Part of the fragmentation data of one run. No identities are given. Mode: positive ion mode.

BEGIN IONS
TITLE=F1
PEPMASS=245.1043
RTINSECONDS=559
113.0731 18
124.0910 17
187.1372 13
200.8581 9
243.2086 10
245.1003 100
END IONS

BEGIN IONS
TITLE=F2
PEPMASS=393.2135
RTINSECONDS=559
82.9478 23
162.9080 13
190.9662 8
226.9485 58
262.0682 16
278.9098 16
378.3239 8
391.1525 17
391.2433 17
393.2077 100
END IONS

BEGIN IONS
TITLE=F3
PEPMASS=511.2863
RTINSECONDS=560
142.9394 100
160.9496 18
262.9004 4
273.1811 5
381.1728 4
509.4420 3
END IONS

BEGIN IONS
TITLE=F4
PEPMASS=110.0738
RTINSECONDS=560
109.0801 34
110.0748 100
110.2037 2
END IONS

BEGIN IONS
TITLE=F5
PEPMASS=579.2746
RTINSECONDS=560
142.9418 8
142.9690 4
164.9210 100
175.0349 4
182.9286 3
210.9278 20
210.9733 4
212.9171 3
248.2519 3
296.2741 4
298.8730 3
313.1199 3
399.0589 3
576.3884 3
579.2745 11
END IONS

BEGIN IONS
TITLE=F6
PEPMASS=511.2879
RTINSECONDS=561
142.9398 100
144.9362 5
160.9508 11
509.4230 3
511.2841 24
END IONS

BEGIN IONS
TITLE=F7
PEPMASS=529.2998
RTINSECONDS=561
142.9389 100
147.1024 6
158.9101 9
158.9662 6
160.9440 16
160.9779 5
162.9403 5
209.9136 7
226.9465 7
261.1076 8
409.7943 6
511.2004 5
511.2807 72
511.4899 5
511.5742 3
512.2870 22
513.2720 5
526.2891 7
526.9534 4
527.3568 11
527.4565 7
END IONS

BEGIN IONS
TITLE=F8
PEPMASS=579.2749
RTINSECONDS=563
142.9396 19
164.9217 100
166.9175 11
210.9269 35
382.8371 4
511.2752 4
535.3273 5
579.2727 12
END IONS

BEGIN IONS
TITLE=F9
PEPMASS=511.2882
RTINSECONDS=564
142.9390 100
144.9340 4
160.9503 10
511.2821 24
END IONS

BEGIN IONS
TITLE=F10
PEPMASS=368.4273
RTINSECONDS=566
156.9521 9
222.9050 5
299.0431 13
368.4237 100
END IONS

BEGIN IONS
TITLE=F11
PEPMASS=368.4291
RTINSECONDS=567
243.2088 3
366.4019 2
368.4266 100
END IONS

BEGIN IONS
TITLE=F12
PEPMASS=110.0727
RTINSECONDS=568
97.9540 28
110.0710 100
END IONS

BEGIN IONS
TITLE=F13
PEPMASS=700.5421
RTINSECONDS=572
97.0645 7
127.1089 11
157.1227 8
283.0325 8
371.1016 5
372.0915 7
443.2758 9
488.3177 5
495.3526 5
497.3878 100
498.0587 8
498.3914 38
499.3832 5
500.3887 7
583.4501 9
621.4233 9
633.4166 6
675.4475 5
697.5625 9
698.5223 9
698.5895 6
700.5443 31
END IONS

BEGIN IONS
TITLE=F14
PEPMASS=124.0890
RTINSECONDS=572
123.0912 14
123.9724 2
124.0871 100
124.5414 2
END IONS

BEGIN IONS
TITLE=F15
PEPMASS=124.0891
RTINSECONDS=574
120.0000 1
124.0872 100
END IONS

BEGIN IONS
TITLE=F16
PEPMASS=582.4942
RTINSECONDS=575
104.0716 13
150.1355 12
158.9640 13
164.9220 23
182.1159 11
189.1160 11
224.9066 11
226.9579 12
240.9876 13
262.2420 10
305.2744 11
334.2723 100
335.2735 13
364.2861 18
366.3054 15
378.2990 14
386.7942 10
444.9266 10
484.7519 11
491.4234 11
516.8732 10
580.4746 12
END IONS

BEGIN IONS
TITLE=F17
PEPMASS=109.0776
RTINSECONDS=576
108.0856 17
109.0760 100
109.3282 9
END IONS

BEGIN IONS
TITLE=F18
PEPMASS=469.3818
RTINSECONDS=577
156.9436 19
159.1709 3
162.9054 12
302.8571 13
308.9514 13
354.9192 7
422.7910 11
449.4312 7
467.1700 2
467.2352 9
469.3847 100
END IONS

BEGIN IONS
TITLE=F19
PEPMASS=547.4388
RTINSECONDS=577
101.0698 71
106.9636 51
120.9972 20
177.1645 32
217.9202 28
240.9108 23
257.0512 22
263.1637 100
282.2956 15
302.8488 29
322.8702 24
331.2466 33
342.8411 23
343.8722 22
456.8537 41
479.4030 22
481.2873 7
498.4652 20
507.5103 38
528.2772 22
544.4025 21
545.3571 26
END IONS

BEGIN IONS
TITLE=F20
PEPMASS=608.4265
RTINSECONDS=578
221.1371 77
239.0920 75
298.2742 54
310.2908 42
327.2890 100
370.9276 18
399.0549 64
442.8735 42
470.8557 81
499.3549 53
500.9417 81
546.4255 74
554.5090 51
606.5247 70
606.5572 92
606.7666 26
END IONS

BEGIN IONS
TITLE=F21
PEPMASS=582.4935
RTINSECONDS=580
117.0901 14
164.9233 19
184.1305 13
227.1784 11
233.1745 10
258.8802 14
308.2966 14
310.9074 11
334.2711 13
349.2899 11
417.8892 15
444.8859 11
451.8269 15
490.8296 11
513.2284 12
514.3685 11
518.7796 13
557.2940 12
580.3878 13
580.5732 11
580.9671 12
582.4860 100
END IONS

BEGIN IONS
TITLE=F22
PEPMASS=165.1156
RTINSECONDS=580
124.0863 100
148.0943 68
END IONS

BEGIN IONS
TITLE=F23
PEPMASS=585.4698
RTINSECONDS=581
188.0642 2
220.1302 4
227.1225 2
227.1965 3
324.0859 3
333.2068 2
387.2914 2
400.8360 3
404.8119 3
406.8146 2
424.8188 3
452.7979 4
452.8704 3
469.9314 4
471.1356 4
483.3059 4
516.2864 3
582.2980 4
582.4736 4
583.4338 3
583.4997 6
585.4628 100
END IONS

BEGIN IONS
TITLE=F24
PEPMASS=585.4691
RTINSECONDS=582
101.0712 2
158.9778 2
166.9153 2
254.1788 1
294.9319 2
354.8369 2
375.0287 2
446.0037 2
447.9547 1
456.8450 2
482.7069 1
519.7666 3
539.9753 3
569.3895 1
576.0569 1
577.8392 1
582.3136 2
582.4786 2
583.4937 2
583.5580 3
583.7433 3
585.4656 100
END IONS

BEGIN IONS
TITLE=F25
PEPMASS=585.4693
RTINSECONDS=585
89.0627 10
127.0844 7
294.9356 6
303.2259 7
320.8647 6
352.8975 6
371.2388 5
372.1105 6
383.1301 5
400.8030 7
443.4288 3
468.8256 5
487.3632 4
490.7877 2
491.7664 5
539.8946 2
541.1003 2
582.4627 5
583.3621 6
583.4564 7
583.5027 6
585.4624 100
END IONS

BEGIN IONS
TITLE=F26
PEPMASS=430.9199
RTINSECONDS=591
90.9798 24
158.9645 42
184.8949 30
226.9537 100
227.9570 7
294.9416 51
322.8682 18
323.8699 20
363.9883 14
371.1680 22
386.8869 23
429.1647 18
429.2522 30
429.3511 10
END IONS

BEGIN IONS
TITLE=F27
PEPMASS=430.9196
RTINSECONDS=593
107.9611 16
158.9673 41
159.0055 19
201.7605 12
216.9402 26
226.9529 100
227.9537 13
282.8675 17
294.9435 58
297.1342 22
300.8825 34
340.8822 16
346.8925 16
362.9334 15
368.8980 19
371.2363 13
386.8823 24
403.8807 13
414.2369 14
429.2087 19
429.2582 19
429.3243 27
END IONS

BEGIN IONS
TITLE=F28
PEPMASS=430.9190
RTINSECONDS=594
90.9763 22
158.9636 53
209.1136 19
226.9523 100
226.9820 18
240.9236 18
244.9785 16
263.1549 16
294.9372 38
300.8899 20
301.8842 24
303.7108 12
318.8486 14
339.9782 11
362.9163 14
368.8695 12
372.9807 16
377.0431 18
387.8583 15
387.8981 20
429.0983 14
429.2869 32
END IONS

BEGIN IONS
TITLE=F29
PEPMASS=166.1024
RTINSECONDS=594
106.9022 22
109.0793 40
124.0869 100
125.0739 41
148.0956 23
END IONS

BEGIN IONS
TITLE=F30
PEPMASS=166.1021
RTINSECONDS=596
107.0650 50
109.0773 56
122.0729 58
124.0886 99
124.1419 33
125.0806 98
148.0764 100
149.0778 42
151.1096 54
END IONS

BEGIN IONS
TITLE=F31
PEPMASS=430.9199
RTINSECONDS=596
90.9782 11
158.9627 10
226.9535 100
227.0667 7
278.9044 8
294.9375 8
298.8543 11
300.8830 44
301.9002 11
362.0265 5
368.8647 10
386.8477 12
429.2699 6
END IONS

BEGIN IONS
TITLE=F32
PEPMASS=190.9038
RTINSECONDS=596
149.9300 59
150.1424 46
168.9370 100
END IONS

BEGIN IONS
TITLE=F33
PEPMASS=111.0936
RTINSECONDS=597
88.0004 5
94.0652 5
97.0088 7
111.0928 100
END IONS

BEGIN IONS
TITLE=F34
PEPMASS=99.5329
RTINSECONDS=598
79.0191 31
79.9989 4
82.0160 3
88.0230 48
91.0321 4
97.0296 100
98.0071 3
END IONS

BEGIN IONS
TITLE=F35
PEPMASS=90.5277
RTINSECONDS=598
79.0192 17
80.0363 7
81.0164 6
88.0237 100
END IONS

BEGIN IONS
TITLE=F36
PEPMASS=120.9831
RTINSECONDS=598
84.9607 100
102.9710 58
120.9811 31
END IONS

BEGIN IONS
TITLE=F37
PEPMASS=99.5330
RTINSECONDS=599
79.0188 26
87.0041 4
88.0240 100
89.0243 3
91.0288 5
97.0069 5
97.0297 64
END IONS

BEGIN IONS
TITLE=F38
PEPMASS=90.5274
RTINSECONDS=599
79.0188 50
79.0774 4
79.1144 4
88.0233 100
END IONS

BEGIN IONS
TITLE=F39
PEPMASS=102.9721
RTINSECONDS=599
79.0194 9
84.9608 100
88.0234 47
91.0296 3
97.0296 41
100.0321 5
102.9714 50
END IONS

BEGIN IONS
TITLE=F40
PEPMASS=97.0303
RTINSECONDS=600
78.9938 35
87.0088 100
88.0048 57
END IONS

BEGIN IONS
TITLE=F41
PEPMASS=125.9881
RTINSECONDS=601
84.9617 91
102.9716 100
102.9928 21
103.9759 21
107.9712 19
120.9788 37
125.9842 16
END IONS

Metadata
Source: Homo sapiens
Acquired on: maXis
Material: facial skin swab
Clinical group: healthy
Extract: ethanol-water 1:1
Method: C18 reverse phase, ESI positive, maXis
Data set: Shiseido skin samples
